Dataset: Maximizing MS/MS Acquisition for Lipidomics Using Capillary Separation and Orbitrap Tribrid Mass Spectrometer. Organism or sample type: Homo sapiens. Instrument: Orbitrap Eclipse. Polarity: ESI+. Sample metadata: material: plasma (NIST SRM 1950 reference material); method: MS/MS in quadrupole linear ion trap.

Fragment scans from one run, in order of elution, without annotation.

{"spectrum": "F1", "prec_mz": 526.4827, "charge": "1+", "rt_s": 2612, "mzs": [57.0441,85.0310,89.0970,100.0661,102.1371,123.0640,133.1460,177.1261,184.2350,189.1690,327.2810,334.7140,347.8010,357.1341,367.0740,372.8111,375.8160,385.2971,400.3630,400.7490,476.2141,508.4940], "intensities": [8,8,21,100,44,8,33,11,13,14,10,24,8,13,7,15,24,9,9,29,21,10]}

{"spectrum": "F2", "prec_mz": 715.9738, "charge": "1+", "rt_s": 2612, "mzs": [356.7260,384.8330,398.7740,399.7720,400.6981,426.8020,441.8450,468.8240,472.7330,483.8820,495.9131,510.9020,514.8251,515.8281,521.8670,536.8740,543.0030,563.9091,564.8911,578.9070,591.9340,606.0140], "intensities": [46,82,14,32,23,100,38,76,14,39,12,96,37,16,15,15,40,19,23,70,27,57]}

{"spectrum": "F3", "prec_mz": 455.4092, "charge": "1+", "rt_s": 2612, "mzs": [70.9951,81.0350,85.0530,95.0290,97.0330,101.9870,110.9831,143.1280,149.0741,195.0321,231.1310,284.2310,284.7150,315.1860,355.6641,356.6940,357.8010,385.4130,385.7970,395.1380,414.0720,437.1830], "intensities": [21,22,13,19,16,11,9,10,43,16,100,14,10,9,22,15,20,22,14,10,13,17]}

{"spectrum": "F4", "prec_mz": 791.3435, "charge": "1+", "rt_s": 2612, "mzs": [81.0450,121.0420,141.9690,184.1130,185.0900,239.8650,264.2390,304.7950,314.9641,316.3840,426.7780,427.3220,441.6670,442.0610,493.9810,522.2550,610.6080,611.2400,652.5250,687.4531,757.4830,777.7240], "intensities": [14,6,14,100,12,6,8,4,7,12,4,6,5,8,4,7,6,4,14,8,5,5]}

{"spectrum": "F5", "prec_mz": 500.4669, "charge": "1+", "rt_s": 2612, "mzs": [74.0800,75.0060,83.0050,96.9880,102.0061,108.9611,123.0560,159.1190,185.0011,203.1701,229.0981,265.2360,375.8760,381.3450,402.0981,426.8470,438.9071,440.2340,444.0080,447.6950,451.3470,495.8111], "intensities": [100,23,7,8,5,6,8,10,11,6,5,5,10,17,6,12,6,9,5,6,7,6]}

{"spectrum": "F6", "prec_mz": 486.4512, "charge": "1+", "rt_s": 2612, "mzs": [59.9651,87.9471,94.9610,102.1161,152.9771,172.8161,203.2550,304.2020,317.1290,346.2231,346.7061,350.0020,358.1380,374.9640,398.4400,399.2570,414.4750,416.8221,431.1620,459.1960,467.7130,469.1220], "intensities": [100,10,14,22,9,12,9,10,11,45,21,10,15,11,15,9,9,23,10,11,16,20]}

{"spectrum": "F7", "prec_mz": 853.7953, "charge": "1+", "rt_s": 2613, "mzs": [81.0670,83.1180,85.0650,95.1070,109.0421,110.1430,265.1950,551.5630,552.5780,553.5421,554.5110,577.5020,578.5421,579.1550,579.5850,580.5630,581.2670,581.5831,597.2841], "intensities": [8,8,5,13,8,3,4,11,46,65,57,11,59,6,100,87,5,4,4]}

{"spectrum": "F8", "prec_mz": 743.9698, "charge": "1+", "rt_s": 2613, "mzs": [356.7380,384.6680,399.9391,412.7680,426.9590,427.8250,428.9960,441.9410,454.7591,468.7510,469.7890,483.9471,496.8860,511.8650,514.7480,525.8951,537.7971,538.9111,578.8040,619.7540,620.9670,701.7991], "intensities": [7,19,6,50,9,26,8,6,46,12,37,9,65,73,6,19,8,97,18,7,100,6]}

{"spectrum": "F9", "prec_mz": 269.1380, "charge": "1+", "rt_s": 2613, "mzs": [54.9430,69.0770,71.0241,86.1141,87.9090,96.1320,99.0841,100.0551,125.0410,125.9130,141.9711,146.9900,154.1610,158.0440,168.1371,195.9170,196.2170,200.0561,208.0600,209.9450,214.1540,228.0060], "intensities": [39,4,25,6,13,5,100,58,5,7,11,5,5,30,5,6,5,18,5,5,7,9]}

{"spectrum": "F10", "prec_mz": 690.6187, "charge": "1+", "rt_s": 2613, "mzs": [81.1000,109.0830,135.1011,146.9860,161.1571,175.0500,179.2090,184.0350,189.1790,203.1941,229.0220,233.2270,243.2390,273.0890,369.3271,369.9321,592.4040], "intensities": [3,3,6,9,13,5,5,16,3,5,4,4,7,3,100,3,4]}

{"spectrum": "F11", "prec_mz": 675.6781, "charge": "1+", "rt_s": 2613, "mzs": [109.1220,123.1071,135.1351,147.1151,149.0900,161.1281,175.1611,184.0280,189.1550,215.1110,233.2140,243.1890,257.1960,259.2400,287.2930,369.3231,383.8460,425.8521,467.8051,509.9510,524.8810,551.9360], "intensities": [5,3,9,11,5,11,6,5,4,4,4,6,3,4,4,100,4,5,4,6,4,7]}

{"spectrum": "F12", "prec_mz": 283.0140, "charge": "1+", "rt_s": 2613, "mzs": [54.9620,88.0301,142.0531], "intensities": [10,37,100]}
